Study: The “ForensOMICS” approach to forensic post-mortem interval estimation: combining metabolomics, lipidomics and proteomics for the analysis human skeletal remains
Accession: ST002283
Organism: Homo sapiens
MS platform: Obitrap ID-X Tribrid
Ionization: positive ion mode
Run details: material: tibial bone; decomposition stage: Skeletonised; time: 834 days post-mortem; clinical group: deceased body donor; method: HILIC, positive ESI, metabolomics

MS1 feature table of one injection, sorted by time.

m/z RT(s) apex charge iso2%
181.0578 280 4.9e4 - -
112.0501 280 4.5e4 - -
151.0861 280 1.3e5 - -
307.1368 281 6.6e4 - -
285.1549 281 6.6e4 - -
114.0545 281 4.2e4 - -
173.4584 282 2.0e5 - -
379.1607 282 5.0e4 - -
453.2449 282 4.6e4 - -
258.1440 282 4.3e4 - -
144.9817 282 2.9e5 - -
365.1428 282 1.5e5 - -
113.0899 282 1.1e5 - -
173.4615 282 1.0e5 - -
254.0530 282 1.0e5 - -
171.0758 282 9.6e4 - -
110.0709 282 8.3e4 - -
280.1260 282 6.7e4 - -
534.3865 282 6.6e4 - -
261.1549 282 6.3e4 - -
284.1597 282 5.8e4 - -
165.1017 282 5.4e4 - -
328.2656 282 5.3e4 - -
378.1746 282 5.1e4 - -
456.1845 282 5.0e4 - -
494.3180 282 5.0e4 - -
297.2415 282 4.8e4 - -
355.1605 283 2.0e5 1 -
377.1428 283 2.0e5 - -
343.1606 283 1.1e5 - -
159.0759 283 7.2e4 - -
170.0918 283 6.5e4 - -
337.1483 283 5.4e4 - -
138.0544 283 5.4e4 - -
133.0855 283 4.5e4 - -
655.4128 283 4.3e4 - -
325.2324 284 1.4e5 - -
665.7948 284 6.2e4 - -
201.1340 284 9.9e4 - -
363.1653 284 9.8e4 - -
339.1657 284 7.3e4 - -
385.1480 284 5.3e4 - -
776.4845 284 4.3e4 - -
760.4612 286 5.2e4 - -
194.0666 286 4.4e4 - -
761.5386 286 4.2e4 - -
492.2444 286 1.9e5 1 -
183.0758 286 1.5e5 - -
226.1179 286 1.4e5 - -
356.1920 286 8.6e4 - -
309.0951 286 7.7e4 - -
112.0911 286 6.7e4 - -
211.1183 286 5.0e4 - -
371.1919 286 4.9e4 - -
539.7171 286 4.3e4 - -
514.2260 286 4.2e4 - -
130.0970 287 3.0e5 - -
194.1282 287 2.5e5 - -
271.1393 287 1.6e5 - -
113.0835 287 8.8e4 - -
329.1921 287 8.6e4 - -
292.1261 287 6.4e4 - -
316.1969 287 6.0e4 - -
243.1445 287 4.4e4 - -
612.7594 289 5.0e4 - -
226.0679 290 2.0e5 - -
621.3914 290 1.9e5 - -
624.4543 290 1.7e5 - -
880.1114 290 1.5e5 - -
640.5341 290 1.4e5 - -
266.1104 290 1.3e5 - -
300.2009 290 1.1e5 - -
119.0600 290 1.0e5 - -
344.1923 290 9.6e4 - -
636.4441 290 9.3e4 - -
797.9975 290 8.6e4 - -
244.1284 290 7.6e4 - -
327.3806 290 7.6e4 - -
553.0193 290 6.4e4 - -
429.2449 290 6.2e4 - -
625.7270 290 6.2e4 - -
892.5390 290 5.9e4 - -
668.9823 290 5.5e4 - -
305.3025 290 4.6e4 - -
583.7428 290 4.4e4 - -
111.0548 290 4.5e4 - -
105.0654 291 5.5e4 - -
351.1632 292 2.6e5 1 -
311.1705 292 2.0e5 - -
312.1545 292 1.8e5 - -
245.1600 292 9.3e4 - -
256.1284 292 9.1e4 - -
819.5085 292 8.4e4 - -
596.7109 292 8.3e4 - -
305.1560 292 7.4e4 - -
598.0843 292 7.4e4 - -
464.4300 292 7.2e4 - -
607.7621 292 7.1e4 - -
295.1369 292 7.0e4 - -
864.0362 292 6.6e4 - -
508.9931 292 6.6e4 - -
567.6946 292 6.5e4 - -
468.2441 292 6.5e4 - -
345.2307 292 5.8e4 - -
789.6110 292 5.6e4 - -
710.4470 292 5.1e4 - -
261.1300 292 5.0e4 - -
208.1326 292 5.0e4 - -
393.2093 292 4.7e4 - -
543.3387 292 4.2e4 - -
548.3919 293 2.7e5 - -
173.4606 293 2.3e5 - -
482.4042 293 1.5e5 - -
111.0548 293 1.4e5 - -
580.4280 293 1.4e5 - -
129.0784 293 1.4e5 - -
478.9738 293 1.1e5 - -
731.9582 293 1.1e5 - -
656.5289 293 8.9e4 - -
611.3863 293 8.8e4 - -
552.4819 293 8.6e4 - -
442.2288 293 8.1e4 - -
612.4250 293 6.5e4 - -
688.4331 293 5.5e4 - -
822.5715 293 5.4e4 - -
641.5376 293 5.2e4 - -
754.4729 293 5.0e4 - -
945.6481 293 4.9e4 2 -
655.0777 293 4.3e4 - -
798.5001 293 4.2e4 - -
155.1286 293 5.6e4 - -
314.1564 294 1.8e5 - -
241.1288 294 8.2e4 - -
646.9689 294 7.0e4 - -
263.1107 294 6.8e4 - -
330.1651 295 4.7e4 - -
252.0947 295 2.4e5 - -
199.1071 295 1.2e5 - -
200.1024 295 6.5e4 - -
274.1642 295 5.5e4 - -
666.4669 295 4.7e4 - -
228.0972 296 2.4e5 - -
212.1023 296 1.7e5 - -
256.1535 296 1.1e5 - -
279.1695 296 1.1e5 - -
230.1129 296 6.5e4 - -
290.1814 296 5.7e4 - -
283.0795 296 5.7e4 - -
185.0915 296 5.3e4 - -
213.0863 296 4.4e4 - -
245.1237 297 1.2e5 - -
242.1161 297 1.1e5 - -
245.1852 297 9.0e4 - -
582.3697 297 7.6e4 - -
139.0862 297 7.3e4 - -
538.3436 297 7.2e4 - -
923.6350 297 6.6e4 - -
154.1222 297 6.1e4 - -
218.1380 297 6.0e4 - -
637.1131 297 5.9e4 - -
313.1497 297 4.9e4 - -
167.0810 297 4.6e4 - -
945.6491 297 4.5e4 - -
183.1122 297 4.3e4 - -
612.7593 297 4.3e4 - -
144.0651 297 4.2e4 - -
136.0865 297 1.4e5 - -
389.1021 298 1.6e5 - -
174.1232 298 1.1e5 - -
104.1066 298 9.5e4 - -
572.1571 298 9.2e4 - -
222.0190 298 7.7e4 - -
287.1627 298 7.7e4 - -
352.1585 298 6.7e4 - -
110.0709 298 5.8e4 - -
103.0862 298 4.5e4 - -
269.1600 298 4.5e4 - -
131.0811 298 7.4e4 - -
534.2193 298 4.7e4 - -
464.6331 300 5.5e4 - -
627.1007 300 5.4e4 - -
625.7268 300 5.3e4 - -
611.7206 300 5.3e4 - -
328.1965 300 4.9e4 - -
206.0918 301 4.5e4 - -
143.1175 302 1.6e5 - -
355.2083 302 4.6e4 - -
160.1076 302 4.2e4 - -
297.1548 303 8.2e4 - -
179.1173 304 1.6e5 - -
270.1440 304 1.4e5 - -
427.2291 304 9.5e4 1 -
449.2112 304 7.9e4 - -
319.1367 304 6.2e4 - -
569.0674 304 4.4e4 - -
422.2004 305 4.5e4 - -
456.2080 305 8.1e4 - -
478.1897 306 1.2e5 1 -
475.2177 306 5.9e4 - -
283.1392 306 5.2e4 - -
